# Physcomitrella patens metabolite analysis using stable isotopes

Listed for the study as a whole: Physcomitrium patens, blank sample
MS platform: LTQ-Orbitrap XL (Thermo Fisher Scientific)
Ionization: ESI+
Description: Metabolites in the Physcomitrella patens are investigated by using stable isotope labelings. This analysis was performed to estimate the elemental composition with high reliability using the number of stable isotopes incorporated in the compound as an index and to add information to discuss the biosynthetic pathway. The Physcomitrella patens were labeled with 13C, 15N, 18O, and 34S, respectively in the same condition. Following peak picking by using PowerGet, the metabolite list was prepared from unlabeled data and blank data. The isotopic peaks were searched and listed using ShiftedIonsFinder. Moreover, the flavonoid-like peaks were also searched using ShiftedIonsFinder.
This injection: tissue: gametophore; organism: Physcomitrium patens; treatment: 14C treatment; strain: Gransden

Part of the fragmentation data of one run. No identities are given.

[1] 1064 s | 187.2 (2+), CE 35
m/z: 272.2,146.1,273.2,274.3,59.0,58.0,144.1,60.0,170.1,216.2,315.3,286.2,303.4,316.4,302.3,314.3,217.2,317.3,120.1
norm. int.: 1.000,0.753,0.628,0.229,0.224,0.174,0.087,0.049,0.040,0.037,0.032,0.027,0.022,0.022,0.022,0.019,0.011,0.011,0.010

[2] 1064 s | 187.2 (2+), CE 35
m/z: 146.2,273.2,274.2,272.2,59.0,58.1,275.3,144.1,60.1,287.1,170.1,303.3,317.3,217.3,316.4,216.3,315.4,158.3,288.3,304.4
norm. int.: 1.000,0.789,0.376,0.233,0.188,0.125,0.110,0.097,0.058,0.037,0.036,0.029,0.021,0.019,0.018,0.018,0.016,0.012,0.012,0.010

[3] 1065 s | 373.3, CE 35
m/z: 314.2,315.3,244.2,286.3,287.4,362.9,245.3,216.3
norm. int.: 1.000,0.594,0.039,0.037,0.020,0.019,0.013,0.011

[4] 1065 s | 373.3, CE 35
m/z: 315.3,314.3,287.4,244.2,245.3,286.3
norm. int.: 1.000,0.476,0.027,0.023,0.023,0.019

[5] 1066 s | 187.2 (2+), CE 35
m/z: 272.2,146.1,273.2,59.0,274.4,58.0,144.1,60.0,216.2,302.4,286.3,314.3,170.2,315.3,316.3,287.3,125.0,115.0,217.2,72.1,143.1,158.0,288.2,317.3
norm. int.: 1.000,0.844,0.555,0.228,0.204,0.198,0.090,0.050,0.041,0.037,0.035,0.035,0.031,0.029,0.026,0.025,0.023,0.021,0.019,0.019,0.018,0.016,0.011,0.011

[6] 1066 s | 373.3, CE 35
m/z: 316.3,315.3,314.6,245.3,287.3,288.4,246.3,244.2
norm. int.: 1.000,0.958,0.260,0.043,0.034,0.028,0.020,0.016

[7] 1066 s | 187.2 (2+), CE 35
m/z: 146.0,273.2,274.3,272.3,59.0,58.1,144.1,275.2,170.2,60.1,287.3,315.5,216.3,317.4,160.2,304.3,288.2,158.1,303.3,316.3,217.2
norm. int.: 1.000,0.570,0.260,0.206,0.161,0.124,0.104,0.080,0.042,0.041,0.027,0.024,0.020,0.019,0.014,0.014,0.014,0.013,0.013,0.012,0.010

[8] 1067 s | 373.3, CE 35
m/z: 314.3,315.4,244.3,286.3,363.0,287.4,245.3,349.9,364.0
norm. int.: 1.000,0.491,0.050,0.037,0.026,0.024,0.015,0.014,0.012

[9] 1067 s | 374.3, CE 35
m/z: 315.3,314.3,245.2,287.4,244.3,286.3
norm. int.: 1.000,0.324,0.035,0.033,0.029,0.011

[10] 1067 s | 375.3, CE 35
m/z: 316.3,315.3,314.3,245.2,288.3,246.3,287.4,244.2,286.8
norm. int.: 1.000,0.795,0.127,0.040,0.037,0.027,0.019,0.018,0.013

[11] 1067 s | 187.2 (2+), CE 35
m/z: 146.1,272.2,273.3,59.1,58.0,274.3,144.1,286.3,314.3,60.1,125.0,216.3,142.8,316.4,115.0,302.3,315.2,287.3,170.1,97.0,303.4,217.3,317.3,163.9,288.5,72.0
norm. int.: 1.000,0.973,0.566,0.213,0.189,0.175,0.108,0.064,0.058,0.045,0.038,0.038,0.038,0.036,0.033,0.031,0.027,0.027,0.026,0.023,0.020,0.018,0.016,0.014,0.011,0.011

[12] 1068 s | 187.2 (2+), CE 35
m/z: 146.1,273.2,274.2,272.2,59.0,144.1,58.1,275.3,60.1,287.3,316.3,170.1,315.3,317.4,160.1,303.4,288.2,217.2,216.2,147.0
norm. int.: 1.000,0.579,0.273,0.207,0.134,0.111,0.103,0.067,0.053,0.041,0.032,0.029,0.023,0.019,0.017,0.017,0.014,0.014,0.013,0.012

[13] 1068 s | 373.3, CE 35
m/z: 314.3,315.3,244.3,286.3,245.3,287.3
norm. int.: 1.000,0.563,0.062,0.044,0.025,0.025

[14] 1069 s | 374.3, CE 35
m/z: 315.2,314.3,245.3,244.3,287.4,286.2,365.0
norm. int.: 1.000,0.444,0.052,0.051,0.040,0.018,0.011

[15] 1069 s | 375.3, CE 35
m/z: 316.3,315.3,314.4,245.2,246.2,288.4,287.3,244.2
norm. int.: 1.000,0.577,0.125,0.054,0.035,0.033,0.027,0.020

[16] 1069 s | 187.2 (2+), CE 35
m/z: 146.1,272.2,273.2,274.3,59.0,58.1,286.3,144.2,115.0,125.0,60.2,143.0,316.3,287.3,314.3,216.3,97.1,157.7,129.0,315.2,217.3,170.1,164.0,302.4,303.3,160.2,142.0,72.2,244.3,88.0,288.3,224.3,120.3
norm. int.: 1.000,0.822,0.461,0.201,0.194,0.180,0.085,0.071,0.063,0.053,0.053,0.052,0.050,0.047,0.047,0.041,0.036,0.032,0.030,0.029,0.024,0.023,0.020,0.018,0.017,0.014,0.014,0.013,0.012,0.011,0.011,0.010,0.010

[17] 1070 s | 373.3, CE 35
m/z: 314.3,315.3,244.3,363.3,286.3,362.6,287.3,245.3,349.9,364.2,365.0
norm. int.: 1.000,0.519,0.089,0.046,0.040,0.029,0.026,0.026,0.012,0.011,0.010

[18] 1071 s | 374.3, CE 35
m/z: 315.3,314.3,244.3,245.2,287.4,286.3,364.9
norm. int.: 1.000,0.511,0.056,0.054,0.043,0.024,0.022

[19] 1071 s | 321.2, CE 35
m/z: 236.2,136.1,208.1,162.1,182.1,218.1,165.0,159.1,277.2,264.2,305.1,180.1,259.2,119.1,222.2,263.2,144.1,301.0,237.2,201.2,147.1,134.2,258.2,278.0,282.2,238.4,246.2,175.0,279.1,314.0,123.2,192.1,257.2,176.0,173.3,280.3
norm. int.: 1.000,0.908,0.813,0.692,0.575,0.363,0.209,0.135,0.125,0.102,0.101,0.078,0.077,0.056,0.054,0.051,0.033,0.028,0.025,0.024,0.023,0.022,0.019,0.018,0.017,0.016,0.015,0.015,0.014,0.014,0.013,0.013,0.012,0.012,0.011,0.011

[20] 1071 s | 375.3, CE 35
m/z: 316.3,315.3,314.4,245.2,246.2,287.4,288.3,244.2,365.6
norm. int.: 1.000,0.658,0.126,0.064,0.044,0.035,0.033,0.026,0.011

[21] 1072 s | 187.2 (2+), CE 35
m/z: 146.0,272.2,273.2,59.1,58.0,274.3,114.9,286.2,125.0,143.1,97.0,144.1,60.1,315.2,287.2,314.3,316.3,216.3,164.0,129.0,169.2,170.1,288.3,157.7,147.1,217.2,302.2,142.1,317.2,201.3,72.1,300.3
norm. int.: 1.000,0.713,0.520,0.173,0.164,0.154,0.105,0.090,0.084,0.075,0.070,0.063,0.058,0.042,0.042,0.039,0.039,0.036,0.035,0.031,0.030,0.028,0.023,0.022,0.021,0.021,0.019,0.015,0.013,0.013,0.011,0.011

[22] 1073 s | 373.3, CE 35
m/z: 314.3,315.3,362.9,244.2,363.9,245.3,286.3,302.3,349.9,287.4,364.9,351.0,303.4,356.2
norm. int.: 1.000,0.500,0.134,0.092,0.047,0.040,0.038,0.036,0.033,0.025,0.020,0.016,0.013,0.011

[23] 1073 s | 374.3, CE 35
m/z: 315.3,314.3,244.2,245.3,287.4,364.9,286.3
norm. int.: 1.000,0.461,0.067,0.064,0.040,0.029,0.021

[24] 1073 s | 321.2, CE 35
m/z: 136.2,236.2,208.1,162.1,182.1,218.2,305.0,165.1,159.2,277.1,264.2,259.2,119.1,180.2,282.0,263.4,147.2,238.3,237.2,222.2,172.2,264.8,279.1,171.3,260.0,278.2,175.3,314.1,298.7,306.3,246.0,299.5,173.2,219.3,144.1,315.0
norm. int.: 1.000,0.863,0.791,0.766,0.552,0.312,0.224,0.214,0.188,0.183,0.116,0.078,0.070,0.065,0.055,0.045,0.044,0.036,0.032,0.030,0.023,0.022,0.022,0.022,0.021,0.020,0.020,0.019,0.019,0.019,0.018,0.018,0.018,0.017,0.016,0.016

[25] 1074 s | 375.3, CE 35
m/z: 316.3,315.3,314.5,245.3,246.2,288.3,365.8,244.3,287.4,352.8,357.2
norm. int.: 1.000,0.473,0.098,0.081,0.054,0.039,0.033,0.032,0.025,0.012,0.011

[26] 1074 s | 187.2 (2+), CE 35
m/z: 146.1,272.2,273.2,59.1,58.1,115.0,274.3,125.0,143.0,286.2,97.1,144.0,315.3,60.1,287.3,164.0,314.3,216.3,146.9,158.0,128.9,170.1,316.3,217.2,142.1,288.3,302.4,72.1,88.2,317.4,169.1,303.4,300.3,129.8,116.1
norm. int.: 1.000,0.782,0.378,0.183,0.158,0.139,0.121,0.114,0.105,0.103,0.079,0.071,0.064,0.058,0.054,0.053,0.051,0.042,0.031,0.029,0.027,0.024,0.022,0.019,0.018,0.017,0.016,0.015,0.015,0.014,0.013,0.013,0.013,0.012,0.010

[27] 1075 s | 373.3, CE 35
m/z: 314.3,315.3,363.0,244.2,350.4,349.7,364.0,286.3,245.3,302.4,287.4,351.2,273.3,311.4,352.1,354.4,356.2,365.0,260.1,355.2
norm. int.: 1.000,0.558,0.128,0.120,0.068,0.063,0.060,0.051,0.051,0.032,0.029,0.026,0.022,0.021,0.016,0.015,0.014,0.013,0.011,0.010

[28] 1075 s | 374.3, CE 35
m/z: 315.3,314.4,245.3,244.3,287.3,351.8,364.6,365.4,286.3,356.4
norm. int.: 1.000,0.456,0.081,0.076,0.045,0.040,0.026,0.023,0.022,0.013

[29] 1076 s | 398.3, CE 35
m/z: 339.3,283.2,311.3,388.9,267.2,255.2,380.2
norm. int.: 1.000,0.464,0.234,0.021,0.018,0.018,0.017

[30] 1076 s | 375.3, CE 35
m/z: 316.3,315.3,245.3,246.3,314.5,288.3,357.0,352.6,366.0,244.2,287.4,353.3
norm. int.: 1.000,0.337,0.084,0.080,0.067,0.049,0.028,0.024,0.024,0.023,0.022,0.018

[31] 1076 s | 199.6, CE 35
m/z: 159.0,130.1,158.0,74.1,126.1,131.2,100.1,181.1,176.8,127.0,153.0,72.1,184.1,117.1,163.2,182.2
norm. int.: 1.000,0.734,0.314,0.193,0.131,0.110,0.059,0.059,0.054,0.036,0.024,0.023,0.021,0.014,0.011,0.010

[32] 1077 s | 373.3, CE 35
m/z: 314.3,315.3,244.2,363.0,350.5,349.7,245.3,286.3,363.7,364.5,351.4,287.3,356.1,311.4,273.5,355.1,340.9,295.4,354.0,260.3,365.5,352.4,328.4,302.3,342.2
norm. int.: 1.000,0.601,0.150,0.090,0.077,0.072,0.051,0.048,0.040,0.036,0.032,0.027,0.027,0.024,0.019,0.014,0.014,0.014,0.013,0.013,0.012,0.010,0.010,0.010,0.010

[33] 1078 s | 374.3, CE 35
m/z: 315.3,314.3,245.2,244.2,287.3,364.9,352.2,351.6,286.4,356.1,365.8
norm. int.: 1.000,0.287,0.097,0.072,0.045,0.034,0.019,0.018,0.014,0.012,0.011

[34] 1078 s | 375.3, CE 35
m/z: 316.3,315.4,245.2,246.2,288.4,314.4,366.1,244.2,357.1,352.8,287.5,329.1
norm. int.: 1.000,0.377,0.062,0.062,0.041,0.037,0.029,0.027,0.024,0.020,0.019,0.012

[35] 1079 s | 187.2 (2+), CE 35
m/z: 146.0,272.2,273.2,115.1,125.0,143.0,59.1,97.0,286.3,58.1,274.2,163.9,287.2,314.3,129.0,60.1,144.2,315.3,169.1,147.0,316.2,216.2,288.4,88.1,142.1,302.4,217.3,170.1,116.0,126.0,157.9,114.5,159.0,244.3,167.1
norm. int.: 1.000,0.470,0.249,0.190,0.167,0.155,0.138,0.123,0.114,0.113,0.106,0.073,0.062,0.061,0.051,0.046,0.040,0.039,0.033,0.031,0.031,0.029,0.027,0.023,0.023,0.022,0.019,0.018,0.018,0.015,0.014,0.013,0.012,0.011,0.010

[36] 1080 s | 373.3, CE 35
m/z: 314.3,315.3,244.2,245.3,286.2,350.0,362.9,350.9,287.3,356.2,311.4,363.9,355.1,327.1,365.0
norm. int.: 1.000,0.511,0.163,0.060,0.053,0.051,0.049,0.023,0.022,0.022,0.020,0.019,0.016,0.013,0.012

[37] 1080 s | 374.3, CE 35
m/z: 315.3,314.3,245.3,244.2,287.3,356.1,351.4,286.4,364.9,352.4
norm. int.: 1.000,0.206,0.085,0.065,0.037,0.018,0.017,0.015,0.015,0.012

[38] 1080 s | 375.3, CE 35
m/z: 316.3,315.3,245.2,246.2,314.3,288.3,365.9,244.3,357.1,287.2,335.0,330.1,363.2,333.8
norm. int.: 1.000,0.349,0.111,0.081,0.048,0.043,0.033,0.031,0.029,0.018,0.017,0.015,0.012,0.010

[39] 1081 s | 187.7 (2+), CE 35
m/z: 146.0,272.2,273.2,115.0,125.0,143.0,286.3,59.0,97.0,58.1,163.9,274.3,287.3,314.3,129.0,60.1,144.1,146.9,216.3,169.2,170.2,315.4,157.9,288.2,316.3,88.1,142.0,302.3,217.2,126.1,159.0,160.1,116.0,141.0,300.3
norm. int.: 1.000,0.378,0.217,0.208,0.192,0.180,0.131,0.119,0.115,0.094,0.072,0.072,0.071,0.057,0.056,0.047,0.045,0.038,0.035,0.034,0.033,0.027,0.022,0.021,0.020,0.020,0.018,0.018,0.016,0.015,0.014,0.013,0.011,0.011,0.010

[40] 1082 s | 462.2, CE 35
m/z: 147.1,282.8,148.1,282.0,283.9,444.4,443.1,451.5,442.4,370.0,445.3,443.8
norm. int.: 1.000,0.819,0.167,0.132,0.124,0.063,0.025,0.020,0.017,0.014,0.013,0.011
